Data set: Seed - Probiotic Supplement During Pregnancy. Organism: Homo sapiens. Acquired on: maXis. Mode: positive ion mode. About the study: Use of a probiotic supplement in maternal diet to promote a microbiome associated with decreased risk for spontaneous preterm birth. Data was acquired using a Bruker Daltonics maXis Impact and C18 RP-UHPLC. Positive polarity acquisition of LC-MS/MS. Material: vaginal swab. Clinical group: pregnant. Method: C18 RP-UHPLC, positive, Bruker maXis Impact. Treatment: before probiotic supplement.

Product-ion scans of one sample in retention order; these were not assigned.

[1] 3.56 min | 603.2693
[227.0594,52]|[228.0625,5]|[245.0695,51]|[246.0711,5]|[263.0805,27]|
[415.1642,100]|[416.1666,20]|[417.1674,4]

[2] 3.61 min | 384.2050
[382.2334,20]|[384.2049,100]

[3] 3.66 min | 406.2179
[133.0864,6]|[389.1964,5]|[403.7070,4]|[404.2173,4]|[406.2158,100]

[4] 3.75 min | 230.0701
[77.0382,8]|[105.0332,96]|[106.0379,5]|[117.0017,9]|[145.0162,11]|
[147.9837,16]|[149.0600,37]|[160.9915,100]|[161.9942,9]|[163.0286,5]|
[165.9933,10]|[179.0019,67]|[179.9751,4]|[197.0123,37]|[215.0242,12]

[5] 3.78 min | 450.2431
[89.0596,3]|[144.0766,3]|[177.1129,3]|[233.0753,12]|[447.2345,5]|
[447.7306,4]|[450.2430,100]

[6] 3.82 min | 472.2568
[133.0845,2]|[177.1113,2]|[205.0829,2]|[210.1541,2]|[233.0751,5]|
[262.1131,2]|[469.2383,5]|[469.2741,3]|[470.2436,2]|[472.2559,100]

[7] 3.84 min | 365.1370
[81.0700,13]|[195.0992,13]|[251.1259,84]|[252.1276,13]|[291.1548,11]|
[293.1378,15]|[309.1646,12]|[331.1899,11]|[349.1635,13]|[349.1969,100]|
[350.2086,15]|[363.1830,28]|[365.1379,30]

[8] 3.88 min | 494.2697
[114.0653,3]|[355.0416,14]|[356.0493,4]|[491.2626,7]|[494.2701,100]

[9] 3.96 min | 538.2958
[144.0757,2]|[535.2889,3]|[535.7837,2]|[536.2870,2]|[538.2959,100]

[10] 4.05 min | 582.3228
[133.0843,3]|[155.1034,2]|[217.0829,3]|[267.1590,3]|[558.0123,3]|
[579.3172,5]|[582.3210,100]

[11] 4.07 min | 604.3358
[89.0593,2]|[133.0858,2]|[177.1137,1]|[410.1388,1]|[601.3169,2]|
[602.3283,1]|[604.3357,100]

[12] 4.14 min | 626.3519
[541.0071,13]|[622.0291,5]|[623.0306,100]|[624.0340,29]

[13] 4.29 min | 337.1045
[335.1407,5]|[335.1813,100]|[337.1032,16]

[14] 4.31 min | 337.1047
[335.1826,100]|[337.1067,14]

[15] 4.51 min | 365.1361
[175.1210,58]|[363.1771,65]|[365.1354,100]

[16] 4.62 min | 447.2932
[160.9908,14]|[163.0739,4]|[179.0026,10]|[197.0126,5]|[261.1130,8]|
[445.2219,4]|[447.2924,100]

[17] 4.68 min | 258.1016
[105.0327,100]|[160.9910,64]|[163.0762,47]|[197.0112,21]

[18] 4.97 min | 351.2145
[145.0529,6]|[265.1281,6]|[332.2303,5]|[333.2091,6]|[349.1995,14]|
[351.2146,100]

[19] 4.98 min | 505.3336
[261.1088,4]|[503.2906,10]|[505.3335,100]

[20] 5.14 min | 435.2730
[123.0436,5]|[215.0200,4]|[433.2563,19]|[435.2724,100]

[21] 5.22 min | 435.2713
[433.2231,5]|[433.2586,15]|[435.2732,100]

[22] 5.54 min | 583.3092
[183.1011,3]|[189.1136,3]|[197.0790,5]|[211.0920,7]|[213.1040,3]|
[227.1283,5]|[337.1061,3]|[395.2053,15]|[396.2103,3]|[397.2041,2]|
[399.2228,3]|[409.2244,6]|[423.2051,6]|[424.2035,3]|[437.2122,3]|
[558.0201,3]|[580.3519,3]|[580.3893,3]|[581.3335,6]|[583.3091,100]

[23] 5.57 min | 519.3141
[341.2453,5]|[363.2144,8]|[517.3113,18]|[519.3167,100]

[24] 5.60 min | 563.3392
[114.0643,5]|[307.0985,7]|[561.3429,21]|[563.3426,100]

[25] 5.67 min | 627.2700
[171.0984,6]|[213.1120,19]|[227.1253,6]|[397.1487,5]|[439.1660,24]|
[453.1763,11]|[457.1807,6]|[480.0039,6]|[542.0145,14]|[622.0172,8]|
[623.0291,6]|[624.0342,100]|[624.3080,6]|[624.4216,6]|[625.0344,22]|
[625.3240,6]|[627.2693,17]

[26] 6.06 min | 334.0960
[105.0334,78]|[106.0369,7]|[149.0595,100]|[150.0632,10]|[160.9912,47]|
[179.0020,31]|[197.0120,15]|[215.0221,6]|[249.0436,7]|[267.0540,5]

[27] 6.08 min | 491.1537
[105.0333,72]|[149.0596,100]|[150.0628,10]|[160.9911,27]|[179.0020,16]|
[197.0114,10]|[249.0431,11]|[267.0538,10]|[285.0653,4]|[327.0518,4]|
[334.0963,88]|[335.0988,11]|[371.0800,25]|[372.0858,5]|[389.0885,4]|
[475.1071,64]|[476.1096,17]|[477.1127,4]

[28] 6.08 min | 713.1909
[149.0604,7]|[267.0545,5]|[337.1053,33]|[338.1073,14]|[371.0817,9]|
[399.0756,100]|[400.0802,22]|[401.0768,5]|[417.0844,17]

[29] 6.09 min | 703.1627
[105.0344,5]|[149.0604,7]|[160.9895,4]|[179.0012,6]|[197.0123,5]|
[249.0435,10]|[267.0537,9]|[285.0660,6]|[337.1031,7]|[371.0775,6]|
[387.2117,4]|[389.0464,96]|[390.0500,18]|[391.0448,29]|[392.0490,6]|
[407.0579,100]|[408.0613,19]|[409.0540,32]

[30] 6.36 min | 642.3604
[188.0925,4]|[220.0367,11]|[286.0685,5]|[339.2893,100]|[340.2921,18]
